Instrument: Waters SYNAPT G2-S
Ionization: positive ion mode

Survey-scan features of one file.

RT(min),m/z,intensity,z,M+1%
1.05,219.9669,8.7e2,-,-
1.05,432.0106,8.0e2,-,-
1.05,194.9379,7.5e2,-,-
1.05,328.9563,6.5e2,-,-
1.05,481.9360,6.2e2,-,-
1.05,157.9659,5.7e2,-,-
1.05,172.9765,5.6e2,-,-
1.05,230.9817,5.1e2,-,-
1.05,169.0106,4.9e2,-,-
1.05,155.9740,4.6e2,-,-
1.05,124.9918,4.6e2,-,-
1.05,217.9857,3.2e2,-,-
1.05,118.9209,2.8e2,-,-
1.10,235.0203,3.5e3,-,-
1.10,299.5675,3.4e3,-,-
1.10,177.0327,3.2e3,-,-
1.10,335.0419,3.0e3,-,-
1.10,334.0419,2.6e3,-,-
1.10,245.0592,2.6e3,-,-
1.10,238.0508,2.4e3,-,-
1.10,467.0884,2.1e3,-,-
1.10,261.0537,1.9e3,-,-
1.10,209.0047,1.9e3,-,-
1.10,224.0544,1.8e3,-,-
1.10,298.0770,1.8e3,-,-
1.10,211.0202,1.8e3,-,-
1.10,375.0524,1.7e3,-,-
1.10,466.1047,1.7e3,-,-
1.10,145.9658,1.6e3,-,-
1.10,233.0588,1.6e3,-,-
1.10,669.0732,1.5e3,-,-
1.10,270.5650,1.5e3,-,-
1.10,421.0835,1.4e3,-,-
1.10,199.0707,1.4e3,-,-
1.10,336.0398,1.3e3,-,-
1.10,243.5611,1.2e3,-,-
1.10,242.9819,1.1e3,-,-
1.10,353.0136,1.1e3,-,-
1.10,306.0748,1.0e3,-,-
1.10,101.9763,9.3e2,-,-
